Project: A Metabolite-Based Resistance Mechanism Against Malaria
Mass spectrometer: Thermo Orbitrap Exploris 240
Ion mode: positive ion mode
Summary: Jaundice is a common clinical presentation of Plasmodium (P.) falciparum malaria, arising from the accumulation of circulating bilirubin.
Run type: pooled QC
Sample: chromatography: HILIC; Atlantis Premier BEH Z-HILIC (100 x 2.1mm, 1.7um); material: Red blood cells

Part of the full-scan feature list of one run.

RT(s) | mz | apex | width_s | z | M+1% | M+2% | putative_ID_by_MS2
414 | 72.0807 | 4.1e6 | 6 | 1 | 4 | - |
415 | 130.0860 | 8.8e6 | 10 | - | - | - | C6H12NO2+
415 | 74.0963 | 3.9e6 | 5 | - | - | - |
415 | 123.1028 | 3.0e6 | 5 | - | - | - |
415 | 494.8109 | 1.2e6 | 4 | - | - | - |
418 | 160.0966 | 1.8e7 | 10 | 1 | 8 | 1 |
419 | 118.0861 | 7.5e6 | 4 | - | - | - | C5H12NO2+
419 | 174.1122 | 4.6e6 | 4 | - | - | - | C8H16NO3+
419 | 116.0704 | 2.8e6 | 3 | - | - | - |
420 | 74.0963 | 6.0e6 | 7 | 1 | 5 | - |
420 | 494.8111 | 1.8e6 | 6 | - | - | - |
420 | 111.0915 | 1.4e6 | 18 | - | - | - | C6H11N2+
421 | 203.1387 | 2.8e7 | 7 | 1 | 0 | 1 |
421 | 160.0966 | 7.9e6 | 3 | - | - | - |
421 | 121.0872 | 3.3e6 | 4 | - | - | - |
421 | 204.1420 | 2.8e6 | 7 | 1 | 3 | - |
423 | 70.0650 | 1.8e6 | 5 | - | - | - |
424 | 116.0704 | 2.9e7 | 6 | - | - | - |
424 | 111.0915 | 1.2e6 | 5 | - | - | - | C6H11N2+
425 | 174.1122 | 1.1e7 | 9 | 1 | 8 | 1 | C8H16NO3+
426 | 116.0705 | 4.2e7 | 4 | 1 | 6 | - |
428 | 116.0704 | 4.6e7 | 6 | 1 | 0 | - |
428 | 121.0871 | 8.6e6 | 7 | - | - | - |
428 | 70.0650 | 2.6e6 | 7 | 1 | 5 | - |
429 | 117.0737 | 2.7e6 | 5 | 1 | 8 | - |
430 | 111.0915 | 1.4e6 | 7 | - | - | - | C6H11N2+
431 | 74.0963 | 7.3e6 | 9 | - | - | - |
433 | 146.1650 | 7.7e5 | 8 | - | - | - | spermidine, C7H19N3 [M+H]+
435 | 111.0915 | 1.6e6 | 19 | 1 | 7 | - | C6H11N2+
435 | 118.0861 | 1.0e6 | 7 | - | - | - |
437 | 146.1174 | 7.6e5 | 7 | 1 | 8 | - | C7H16NO2+
438 | 74.0963 | 8.3e6 | 4 | - | - | - |
440 | 74.0963 | 8.7e6 | 6 | - | - | - |
441 | 162.1122 | 3.0e7 | 9 | - | - | - |
441 | 84.9111 | 2.9e6 | 4 | - | - | - |
442 | 74.0963 | 8.7e6 | 5 | 1 | 5 | - |
442 | 144.1017 | 1.1e6 | 5 | 1 | 7 | - | C7H14NO2+
442 | 118.0861 | 9.4e5 | 10 | - | - | - |
445 | 74.0963 | 8.7e6 | 3 | 1 | 5 | - |
446 | 84.9110 | 4.0e6 | 6 | - | - | - |
446 | 86.9084 | 1.5e6 | 9 | - | - | - |
447 | 146.1650 | 8.7e5 | 6 | 1 | 8 | - | spermidine, C7H19N3 [M+H]+
448 | 111.0915 | 1.4e6 | 5 | - | - | - | C6H11N2+
448 | 203.2227 | 6.9e5 | 6 | 1 | 11 | - | Spermine, C10H26N4 [M+H]+
448 | 122.9243 | 6.7e5 | 3 | - | - | - |
449 | 229.1543 | 2.2e7 | 6 | 1 | 12 | - |
450 | 162.1122 | 5.8e7 | 5 | 1 | 0 | 1 | C7H16NO3+
450 | 200.0680 | 1.0e7 | 5 | 1 | 7 | 7 |
450 | 74.0963 | 7.1e6 | 5 | - | - | - |
450 | 163.1155 | 4.9e6 | 5 | 1 | 3 | - |
450 | 267.1102 | 1.2e6 | 6 | 1 | 11 | 9 |
451 | 124.9224 | 1.1e6 | 4 | - | - | - |
452 | 122.9243 | 9.8e6 | 3 | - | - | - |
452 | 279.1101 | 7.5e5 | 8 | 1 | 13 | 8 |
453 | 182.0808 | 1.5e6 | 7 | 1 | 11 | - | C9H12NO3+
454 | 74.0963 | 3.1e6 | 5 | - | - | - |
455 | 206.8855 | 1.1e7 | 5 | - | - | - |
459 | 262.1280 | 2.0e6 | 5 | 1 | 11 | - | CAR 4:1;O2, C11H19NO6 [M+H]+
460 | 122.9243 | 3.0e7 | 7 | - | - | - |
461 | 79.9895 | 2.0e6 | 6 | 1 | 3 | - |
462 | 710.6526 | 2.1e6 | 10 | 1 | 10 | 63 |
462 | 104.0704 | 8.7e5 | 3 | 1 | 5 | - | gamma-Aminobutyric acid, C4H9NO2 [M+H]+
462 | 546.7261 | 8.5e5 | 10 | 1 | 8 | 13 |
462 | 131.1176 | 8.2e5 | 3 | - | - | - | 1-Piperazineethanol, C6H14N2O [M+H]+
463 | 290.8468 | 4.8e7 | 11 | 1 | 3 | 30 |
463 | 122.9243 | 3.4e7 | 10 | 1 | 1 | 15 |
463 | 206.8855 | 2.2e7 | 10 | 1 | 2 | 22 |
463 | 458.7692 | 1.2e7 | 10 | 1 | 6 | 43 |
463 | 542.7303 | 8.3e6 | 10 | 1 | 6 | 46 |
463 | 374.8079 | 7.6e6 | 11 | 1 | 5 | 36 |
463 | 626.6914 | 3.7e6 | 10 | 1 | 9 | 57 |
463 | 294.8429 | 1.5e6 | 11 | - | - | - |
463 | 794.6137 | 1.1e6 | 10 | 1 | 18 | 84 |
463 | 462.7650 | 8.8e5 | 10 | 1 | 9 | 10 |
465 | 131.1176 | 8.0e6 | 4 | 1 | 6 | - | 1-Piperazineethanol, C6H14N2O [M+H]+
468 | 74.0963 | 4.4e6 | 5 | - | - | - |
469 | 111.0914 | 1.0e6 | 4 | - | - | - | C6H11N2+
470 | 74.0963 | 8.2e6 | 7 | - | - | - |
471 | 176.1278 | 4.0e6 | 17 | - | - | - | C8H18NO3+
472 | 203.2226 | 2.0e6 | 18 | 1 | 12 | - | Spermine, C10H26N4 [M+H]+
473 | 162.1122 | 5.6e6 | 8 | 1 | 8 | 1 | C7H16NO3+
473 | 200.0680 | 8.5e5 | 7 | 1 | 7 | 7 |
474 | 146.1649 | 1.7e6 | 29 | 1 | 8 | - | spermidine, C7H19N3 [M+H]+
475 | 74.0963 | 9.0e6 | 4 | - | - | - |
475 | 111.0914 | 1.5e6 | 7 | - | - | - | C6H11N2+
477 | 74.0962 | 8.6e6 | 3 | - | - | - |
478 | 229.1543 | 1.2e6 | 13 | 1 | 13 | - |
478 | 144.1017 | 7.8e5 | 13 | 1 | 7 | - | C7H14NO2+
479 | 74.0963 | 9.6e6 | 3 | - | - | - |
481 | 74.0963 | 1.0e7 | 5 | - | - | - |
481 | 192.1227 | 3.9e6 | 7 | 1 | 9 | 1 | C8H18NO4+
482 | 241.1543 | 1.0e6 | 26 | - | - | - | C12H21N2O3+
483 | 74.0963 | 9.4e6 | 5 | - | - | - |
484 | 494.8107 | 8.5e5 | 4 | - | - | - |
485 | 111.0914 | 1.5e6 | 19 | - | - | - | C6H11N2+
486 | 74.0963 | 1.0e7 | 4 | - | - | - |
488 | 74.0963 | 1.0e7 | 7 | - | - | - |
491 | 74.0963 | 1.1e7 | 4 | - | - | - |
494 | 74.0963 | 1.1e7 | 6 | 1 | 5 | - |
494 | 305.1477 | 6.7e5 | 12 | 1 | 12 | 36 |
496 | 176.1278 | 7.4e6 | 8 | 1 | 0 | 1 | C8H18NO3+
496 | 177.1311 | 6.6e5 | 9 | 1 | 4 | - |
497 | 74.0963 | 1.2e7 | 5 | 1 | 4 | - |
501 | 713.0655 | 1.1e6 | 6 | 1 | 7 | 74 |
501 | 711.0684 | 9.7e5 | 6 | 1 | 8 | - |
505 | 64.0156 | 2.6e6 | 4 | - | - | - |
505 | 82.9446 | 8.4e5 | 3 | - | - | - |
506 | 64.0156 | 4.8e6 | 4 | - | - | - |
506 | 90.9764 | 1.2e6 | 3 | - | - | - |
506 | 80.9476 | 1.2e7 | 3 | - | - | - |
506 | 74.0963 | 9.9e6 | 6 | - | - | - |
506 | 64.0156 | 8.0e6 | 4 | - | - | - |
506 | 111.0914 | 1.5e6 | 7 | - | - | - | C6H11N2+
506 | 314.7788 | 1.2e6 | 4 | - | - | - |
506 | 198.8617 | 8.8e5 | 5 | - | - | - |
506 | 196.8647 | 8.7e5 | 5 | - | - | - |
506 | 316.7758 | 6.8e5 | 4 | - | - | - |
507 | 206.8935 | 2.1e6 | 5 | - | - | - |
507 | 324.8075 | 7.2e5 | 4 | - | - | - |
508 | 342.8680 | 2.0e6 | 6 | - | - | - |
508 | 208.8906 | 1.3e6 | 5 | - | - | - |
508 | 274.8808 | 1.1e6 | 5 | - | - | - |
508 | 400.8265 | 9.1e5 | 5 | - | - | - |
508 | 402.8236 | 8.9e5 | 5 | - | - | - |
508 | 148.9349 | 8.2e5 | 5 | - | - | - |
508 | 332.8393 | 7.8e5 | 4 | - | - | - |
508 | 468.8138 | 7.4e5 | 5 | - | - | - |
508 | 247.1082 | 6.9e5 | 3 | - | - | - | C8H20N2NaO3S+
508 | 276.8778 | 6.7e5 | 5 | - | - | - |
509 | 90.9764 | 2.9e7 | 6 | 1 | 0 | - |
509 | 216.9223 | 1.8e7 | 6 | 1 | 2 | 35 |
509 | 82.9447 | 5.0e6 | 5 | - | - | - |
509 | 284.9095 | 3.0e6 | 6 | 1 | 3 | 30 |
509 | 410.8553 | 1.8e6 | 5 | 1 | 5 | 61 |
509 | 478.8426 | 1.3e6 | 5 | 1 | 7 | 64 |
509 | 344.8651 | 1.2e6 | 6 | - | - | - |
509 | 546.8298 | 9.8e5 | 5 | 1 | 6 | 64 |
510 | 80.9476 | 1.2e7 | 5 | - | - | - |
510 | 352.8968 | 5.2e6 | 6 | 1 | 5 | 29 |
510 | 420.8841 | 4.2e6 | 6 | 1 | 6 | 30 |
510 | 488.8713 | 2.9e6 | 6 | 1 | 7 | 29 |
510 | 556.8585 | 1.8e6 | 6 | 1 | 8 | 33 |
511 | 226.9510 | 6.0e7 | 6 | 1 | 3 | 1 |
511 | 64.0156 | 1.6e7 | 4 | 1 | 3 | - |
511 | 158.9637 | 1.2e7 | 7 | 1 | 2 | 1 |
511 | 362.9256 | 1.1e7 | 6 | 1 | 6 | 2 |
511 | 294.9382 | 8.7e6 | 6 | 1 | 5 | 2 |
511 | 430.9128 | 8.0e6 | 6 | 1 | 6 | 2 |
511 | 498.9002 | 4.3e6 | 7 | 1 | 9 | 3 |
511 | 227.9544 | 1.9e6 | 5 | - | - | - |
511 | 624.8457 | 1.2e6 | 6 | 1 | 9 | 34 |
511 | 692.8330 | 7.7e5 | 6 | 1 | 11 | 32 |
512 | 90.9764 | 3.0e7 | 4 | 1 | 0 | - |
512 | 566.8873 | 2.7e6 | 6 | 1 | 10 | 4 |
512 | 634.8746 | 1.6e6 | 6 | 1 | 10 | 4 |
512 | 702.8618 | 9.4e5 | 6 | 1 | 12 | 4 |
513 | 64.0156 | 1.3e7 | 4 | - | - | - |
513 | 74.0962 | 5.7e6 | 6 | - | - | - |
515 | 64.0156 | 1.0e7 | 5 | - | - | - |
516 | 203.2226 | 1.1e6 | 15 | 1 | 12 | - | Spermine, C10H26N4 [M+H]+
518 | 74.0963 | 1.3e7 | 4 | - | - | - |
518 | 111.0914 | 1.7e6 | 6 | - | - | - | C6H11N2+
518 | 146.1649 | 1.1e6 | 19 | 1 | 8 | - | spermidine, C7H19N3 [M+H]+
519 | 74.0963 | 1.3e7 | 3 | - | - | - |
523 | 111.0915 | 1.7e6 | 8 | 1 | 7 | - | C6H11N2+
529 | 132.0653 | 1.4e6 | 4 | - | - | - |
529 | 132.0765 | 1.1e6 | 3 | - | - | - |
529 | 203.2227 | 7.1e5 | 16 | - | - | - | Spermine, C10H26N4 [M+H]+
530 | 74.0963 | 1.5e7 | 19 | - | - | - |
531 | 245.1063 | 1.4e6 | 9 | 1 | 9 | 4 | C9H17N4O2S+
532 | 132.0764 | 9.6e6 | 4 | - | - | - |
534 | 132.0656 | 2.8e6 | 7 | 1 | 6 | 1 |
535 | 262.1281 | 1.8e6 | 6 | 1 | 9 | - | CAR 4:1;O2, C11H19NO6 [M+H]+
536 | 132.0765 | 4.6e7 | 6 | - | - | - |
536 | 170.0323 | 3.4e6 | 6 | 1 | 5 | 8 |
536 | 416.1970 | 1.2e6 | 7 | 1 | 14 | - |
537 | 154.0584 | 3.0e6 | 6 | 1 | 4 | - |
537 | 285.1277 | 1.9e6 | 6 | 1 | 7 | - |
539 | 74.0963 | 1.4e7 | 10 | - | - | - |
539 | 494.8107 | 6.5e5 | 3 | - | - | - |
541 | 90.0547 | 1.6e6 | 7 | 1 | 3 | - | C3H8NO2+
542 | 132.0766 | 6.9e7 | 4 | 1 | 0 | - |
542 | 133.0797 | 2.9e6 | 7 | 1 | 1 | - |
542 | 133.0734 | 7.1e5 | 6 | 1 | 6 | - |
543 | 263.1458 | 6.2e6 | 6 | 1 | 8 | 1 |
543 | 154.0584 | 3.1e6 | 7 | - | - | - |
543 | 170.0323 | 2.8e6 | 7 | - | - | - |
543 | 285.1277 | 1.8e6 | 6 | - | - | - |
544 | 132.0765 | 6.1e7 | 8 | 1 | 0 | - | Creatine, C4H9N3O2 [M+H]+
544 | 114.0660 | 6.6e5 | 6 | 1 | 6 | - |
545 | 111.0915 | 1.4e6 | 7 | - | - | - | C6H11N2+
547 | 114.0660 | 6.6e5 | 5 | 1 | 6 | - |
549 | 120.0653 | 1.1e6 | 5 | - | - | - | C4H10NO3+
553 | 120.0653 | 1.4e6 | 6 | 1 | 5 | - | C4H10NO3+
555 | 74.0963 | 1.5e7 | 7 | - | - | - |
556 | 111.0915 | 1.4e6 | 14 | - | - | - | C6H11N2+
560 | 74.0963 | 1.6e7 | 8 | 1 | 5 | - |
562 | 74.0963 | 1.5e7 | 4 | 1 | 0 | - |
568 | 74.0962 | 1.6e7 | 6 | - | - | - |
570 | 279.6856 | 1.9e6 | 17 | 2 | 33 | - |
570 | 74.0963 | 1.6e7 | 11 | - | - | - |
570 | 111.0914 | 1.3e6 | 6 | - | - | - | C6H11N2+
576 | 261.0874 | 2.1e7 | 17 | 1 | 9 | 4 | C8H18N2O4S [M+Na]+
576 | 277.0613 | 1.7e7 | 7 | 1 | 8 | 5 |
576 | 283.1428 | 6.3e6 | 19 | - | - | - |
576 | 166.0529 | 8.2e5 | 8 | - | - | - | Methionine sulfoxide, C5H11NO3S [M+H]+
577 | 499.1855 | 1.2e7 | 15 | 1 | 15 | 8 | C8H18N2O4S [2M+Na]+
577 | 515.1594 | 6.0e6 | 15 | 1 | 18 | 14 | C16H36KN4O8S2+
577 | 737.7852 | 1.1e6 | 6 | 1 | 37 | - |
577 | 745.2706 | 7.6e5 | 6 | 2 | 54 | - |
577 | 618.2345 | 6.8e5 | 5 | 2 | 57 | - |
578 | 737.2836 | 1.3e7 | 14 | 1 | 29 | 10 |
578 | 284.1632 | 7.5e6 | 17 | - | - | - |
578 | 533.1231 | 2.5e6 | 15 | - | - | - |
578 | 535.1181 | 1.2e6 | 15 | 1 | 21 | - |
580 | 404.1509 | 7.2e5 | 9 | - | - | - |
581 | 753.2575 | 2.8e6 | 14 | - | - | - |
581 | 771.2212 | 1.5e6 | 12 | 1 | 45 | 65 |
581 | 853.3282 | 8.2e5 | 9 | - | - | - |
582 | 240.1052 | 3.6e6 | 10 | - | - | - |
582 | 530.1148 | 1.9e6 | 8 | 1 | 20 | - |
582 | 239.1055 | 7.2e8 | 10 | 1 | 9 | 4 |
582 | 477.2036 | 1.5e8 | 9 | 1 | 16 | 8 | C16H37N4O8S2+
582 | 240.1024 | 3.6e6 | 11 | 1 | 13 | 8 |
582 | 734.2769 | 7.9e5 | 10 | 1 | 46 | - |
583 | 715.3017 | 2.4e7 | 9 | 1 | 29 | 11 |
583 | 834.3506 | 1.3e6 | 7 | 2 | 77 | - |
583 | 79.4785 | 7.5e5 | 7 | - | - | - |
583 | 845.3413 | 7.1e5 | 10 | 1 | 68 | - |
584 | 239.1158 | 2.2e6 | 11 | 1 | 7 | - |
584 | 754.2603 | 1.0e6 | 13 | - | - | - |
584 | 239.1203 | 8.1e5 | 9 | - | - | - |
586 | 74.0962 | 8.7e6 | 9 | - | - | - |
586 | 285.1666 | 8.4e5 | 17 | - | - | - |
586 | 534.1211 | 8.2e5 | 14 | - | - | - |
586 | 755.2538 | 7.5e5 | 13 | 1 | 37 | - |
587 | 198.1232 | 1.1e6 | 3 | - | - | - |
588 | 74.0962 | 1.0e7 | 5 | - | - | - |
588 | 297.1585 | 1.4e6 | 18 | 1 | 12 | - |
593 | 111.0914 | 1.2e6 | 6 | - | - | - | C6H11N2+
594 | 220.1052 | 2.9e6 | 6 | 1 | 9 | 1 |
594 | 236.0792 | 2.0e6 | 7 | 1 | 9 | 7 |
596 | 198.1233 | 1.6e7 | 15 | 1 | 0 | - |
596 | 130.0496 | 2.0e6 | 4 | - | - | - |
596 | 199.1267 | 1.5e6 | 15 | 1 | 4 | - |
596 | 111.0914 | 1.1e6 | 6 | - | - | - | C6H11N2+
596 | 146.1649 | 6.7e5 | 26 | - | - | - | spermidine, C7H19N3 [M+H]+
596 | 74.0963 | 1.5e7 | 13 | - | - | - |
598 | 185.0319 | 1.4e6 | 6 | - | - | - |
600 | 84.0442 | 7.3e5 | 8 | 1 | 5 | - | C4H6NO+
601 | 147.0762 | 3.0e7 | 8 | 1 | 0 | 1 | Glutamine, C5H10N2O3 [M+H]+
601 | 130.0496 | 5.6e6 | 7 | 1 | 5 | 1 |
601 | 212.1390 | 2.9e6 | 8 | 1 | 11 | - | C10H18N3O2+
601 | 169.0580 | 2.1e6 | 8 | 1 | 6 | - |
601 | 148.0795 | 1.7e6 | 8 | 1 | 2 | - |
602 | 185.0319 | 1.5e6 | 6 | 1 | 6 | 8 |
606 | 74.0963 | 1.5e7 | 8 | 1 | 5 | - |
608 | 133.0605 | 1.6e6 | 4 | - | - | - |
612 | 74.0963 | 1.5e7 | 7 | - | - | - |
613 | 133.0605 | 4.9e6 | 5 | 1 | 5 | 1 |
614 | 236.0792 | 7.7e5 | 7 | 1 | 8 | - |
615 | 258.1096 | 1.0e7 | 6 | 1 | 9 | 1 | C8H21NO6P+
615 | 296.0654 | 1.7e6 | 5 | 1 | 8 | 7 |
615 | 280.0915 | 1.6e6 | 5 | 1 | 9 | - |
617 | 74.0963 | 1.4e7 | 4 | - | - | - |
617 | 106.0496 | 1.0e6 | 8 | 1 | 3 | - |
620 | 74.0963 | 1.5e7 | 5 | - | - | - |
620 | 111.0914 | 1.1e6 | 19 | - | - | - | C6H11N2+
623 | 74.0963 | 1.5e7 | 6 | - | - | - |
625 | 111.0914 | 1.1e6 | 11 | - | - | - | C6H11N2+
629 | 74.0963 | 1.5e7 | 6 | - | - | - |
632 | 231.0971 | 6.7e5 | 6 | 1 | 10 | - |
638 | 74.0963 | 1.4e7 | 5 | - | - | - |
638 | 255.1006 | 6.5e5 | 8 | 1 | 8 | 5 |
639 | 111.0915 | 1.1e6 | 10 | - | - | - | C6H11N2+
642 | 74.0963 | 1.5e7 | 7 | - | - | - |
648 | 74.0963 | 1.5e7 | 4 | - | - | - |
651 | 176.1027 | 8.5e5 | 7 | 1 | 6 | - | Citrulline, C6H13N3O3 [M+H]+
655 | 74.0963 | 1.5e7 | 6 | - | - | - |
658 | 74.0963 | 1.3e7 | 9 | - | - | - |
660 | 148.0602 | 1.5e7 | 6 | 1 | 0 | 1 | glutamic acid, C5H9NO4 [M+H]+
660 | 198.1234 | 3.0e6 | 8 | 1 | 9 | 1 |
660 | 130.0496 | 1.0e6 | 6 | 1 | 5 | - |
660 | 149.0635 | 8.0e5 | 6 | 1 | 14 | - |
660 | 153.0769 | 7.1e5 | 6 | - | - | - |
661 | 417.1974 | 1.6e6 | 6 | 1 | 15 | 3 |
662 | 74.0963 | 1.3e7 | 5 | - | - | - |
664 | 375.2232 | 1.9e6 | 8 | 1 | 15 | - |
667 | 74.0962 | 1.3e7 | 4 | - | - | - |
675 | 74.0963 | 1.4e7 | 19 | - | - | - |
677 | 347.0935 | 1.4e6 | 7 | 1 | 9 | 9 | C10H23N2O7S2+
681 | 308.0906 | 7.2e6 | 7 | 1 | 11 | 4 |
681 | 111.0914 | 8.8e5 | 28 | - | - | - | C6H11N2+
681 | 330.0725 | 6.7e5 | 8 | 1 | 12 | 4 |
692 | 74.0963 | 1.4e7 | 5 | - | - | - |
698 | 74.0963 | 1.4e7 | 5 | - | - | - |
700 | 206.6532 | 1.0e6 | 23 | - | - | - |
702 | 74.0963 | 1.5e7 | 15 | - | - | - |
703 | 369.2489 | 5.0e6 | 13 | 1 | 19 | 2 | C18H33N4O4+
703 | 206.1515 | 4.5e6 | 22 | - | - | - |
703 | 185.1281 | 1.0e6 | 10 | 2 | 19 | - |
703 | 111.0914 | 9.2e5 | 5 | - | - | - | C6H11N2+
709 | 111.0914 | 8.2e5 | 9 | - | - | - | C6H11N2+
710 | 357.2489 | 2.7e7 | 12 | 1 | 18 | 2 |
710 | 179.1281 | 6.1e6 | 13 | 2 | 22 | - |
711 | 349.0537 | 7.7e6 | 16 | 1 | 11 | 2 |
711 | 371.0356 | 7.7e5 | 16 | 1 | 13 | - |
711 | 214.6466 | 7.4e5 | 10 | 2 | 20 | - |
713 | 74.0962 | 1.3e7 | 4 | - | - | - |
714 | 134.0445 | 6.5e5 | 6 | 1 | 6 | - | Aspartic acid, C4H7NO4 [M+H]+
716 | 74.0962 | 1.3e7 | 4 | - | - | - |
720 | 74.0963 | 1.3e7 | 5 | - | - | - |
721 | 111.0914 | 8.3e5 | 39 | - | - | - | C6H11N2+
726 | 156.0765 | 9.0e6 | 8 | 1 | 7 | 1 |
726 | 162.0966 | 2.7e6 | 7 | - | - | - |
729 | 74.0963 | 1.2e7 | 11 | - | - | - |
731 | 74.0963 | 1.3e7 | 4 | - | - | - |
732 | 189.1594 | 1.6e7 | 10 | 1 | 10 | - | Nepsilon,nepsilon,nepsilon-trimethyllysine, C9H20N2O2 [M+H]+
735 | 74.0963 | 1.2e7 | 10 | - | - | - |
736 | 123.0550 | 3.0e6 | 4 | - | - | - |
738 | 686.0970 | 6.7e5 | 10 | 1 | 27 | 5 |
739 | 664.1152 | 1.9e7 | 7 | 1 | 24 | 5 |
739 | 73.7910 | 8.0e5 | 7 | - | - | - |
741 | 123.0550 | 5.3e6 | 12 | 1 | 7 | - |
743 | 484.2757 | 1.5e6 | 12 | 1 | 23 | 4 |
746 | 74.0963 | 1.2e7 | 5 | - | - | - |
746 | 242.6415 | 5.1e6 | 9 | 2 | 25 | - |
747 | 246.1808 | 3.3e6 | 8 | 1 | 12 | - | C11H24N3O3+
747 | 278.0800 | 7.7e5 | 7 | 1 | 10 | 4 | C9H16N3O5S+
754 | 74.0963 | 1.1e7 | 3 | - | - | - |
756 | 111.0915 | 7.4e5 | 14 | - | - | - | C6H11N2+
757 | 74.0963 | 1.2e7 | 6 | - | - | - |
761 | 74.0963 | 1.2e7 | 3 | - | - | - |
766 | 188.1755 | 6.5e5 | 8 | 1 | 9 | - | N1-Acetylspermidine, C9H21N3O [M+H]+
767 | 74.0963 | 1.2e7 | 7 | - | - | - |
767 | 175.1187 | 6.7e5 | 4 | - | - | - | Arginine, C6H14N4O2 [M+H]+
770 | 123.0551 | 7.9e5 | 37 | - | - | - | C6H7N2O+
771 | 74.0963 | 1.1e7 | 7 | - | - | - |
775 | 74.0963 | 1.2e7 | 6 | - | - | - |
775 | 175.1187 | 4.1e6 | 5 | - | - | - | Arginine, C6H14N4O2 [M+H]+
776 | 399.1440 | 9.8e5 | 7 | 1 | 15 | 5 | S-adenosyl-L-methionine, C15H22N6O5S [M+H]+
778 | 74.0963 | 1.1e7 | 4 | - | - | - |
781 | 74.0963 | 1.1e7 | 6 | - | - | - |
781 | 473.1191 | 3.9e6 | 7 | 1 | 15 | 3 | C14H27N4O10P2+
783 | 175.1187 | 3.8e7 | 4 | - | - | - |
783 | 111.0915 | 7.4e5 | 165 | - | - | - | C6H11N2+
785 | 74.0963 | 9.6e6 | 5 | - | - | - |
786 | 175.1187 | 7.9e7 | 5 | 1 | 0 | - |
786 | 349.2302 | 6.8e5 | 6 | 1 | 14 | - | C12H29N8O4+
787 | 181.1388 | 7.5e6 | 5 | - | - | - |
787 | 176.1220 | 5.4e6 | 5 | 1 | 3 | - |
787 | 176.1157 | 1.2e6 | 6 | 1 | 6 | - |
795 | 74.0963 | 1.1e7 | 8 | - | - | - |
797 | 74.0963 | 1.1e7 | 4 | - | - | - |
799 | 74.0963 | 1.1e7 | 5 | - | - | - |
799 | 336.0475 | 8.2e5 | 28 | 1 | 12 | - | C11H14NO9P [M+H]+
801 | 147.1126 | 1.5e6 | 4 | - | - | - |
802 | 84.0806 | 1.6e6 | 5 | 1 | 6 | - |
805 | 147.1126 | 6.2e6 | 7 | 1 | 7 | - |
806 | 153.1327 | 1.4e6 | 7 | - | - | - |
808 | 74.0963 | 1.0e7 | 7 | - | - | - |
815 | 184.0730 | 2.0e6 | 13 | - | - | - | C5H15NO4P+
816 | 74.0963 | 1.0e7 | 13 | - | - | - |
820 | 74.0963 | 9.9e6 | 27 | - | - | - |
821 | 133.0969 | 2.0e6 | 5 | - | - | - |
823 | 116.0704 | 2.3e6 | 3 | - | - | - |
826 | 146.1650 | 4.7e6 | 6 | 1 | 8 | - | spermidine, C7H19N3 [M+H]+
826 | 184.0730 | 2.7e6 | 13 | 1 | 6 | - | C5H15NO4P+
826 | 115.0864 | 2.7e6 | 6 | 1 | 6 | - | C5H11N2O+
826 | 134.1003 | 1.4e6 | 6 | 1 | 8 | - |
826 | 70.0650 | 1.1e6 | 6 | - | - | - |
826 | 225.1264 | 8.3e5 | 6 | - | - | - | C8H21N2O3S+
827 | 133.0970 | 2.3e7 | 4 | 1 | 0 | - |
847 | 74.0963 | 9.3e6 | 5 | - | - | - |
849 | 74.0963 | 9.7e6 | 15 | - | - | - |
858 | 74.0964 | 8.6e6 | 7 | - | - | - |
864 | 665.0997 | 8.3e5 | 12 | 1 | 24 | - |
869 | 74.0963 | 8.7e6 | 10 | - | - | - |
872 | 72.0806 | 2.0e6 | 4 | - | - | - |
873 | 74.0963 | 8.1e6 | 3 | - | - | - |
875 | 89.1071 | 1.7e6 | 7 | 1 | 5 | - |
876 | 72.0806 | 2.9e6 | 5 | 1 | 5 | - |
885 | 74.0962 | 8.1e6 | 12 | - | - | - |
895 | 74.0963 | 7.7e6 | 13 | - | - | - |
905 | 74.0963 | 7.1e6 | 5 | - | - | - |
909 | 74.0963 | 7.1e6 | 19 | - | - | - |
928 | 74.0962 | 5.9e6 | 7 | - | - | - |
946 | 68.1291 | 6.8e5 | 4 | - | - | - |
948 | 890.7056 | 6.0e6 | 56 | - | - | - |
948 | 890.4701 | 1.7e6 | 44 | - | - | - |
948 | 893.2344 | 6.8e5 | 15 | - | - | - |
949 | 613.1582 | 2.1e7 | 10 | 1 | 24 | 8 |
949 | 890.8233 | 5.0e6 | 65 | - | - | - |
949 | 841.5559 | 3.5e6 | 81 | - | - | - |
949 | 252.1627 | 1.2e6 | 7 | 2 | 26 | - |
949 | 891.1767 | 9.7e5 | 14 | - | - | - |
949 | 68.1291 | 9.4e5 | 6 | - | - | - |
949 | 635.1402 | 9.1e5 | 14 | 1 | 24 | - |
950 | 890.9411 | 3.7e6 | 65 | - | - | - |
950 | 843.7225 | 9.5e5 | 8 | 1 | 39 | - |
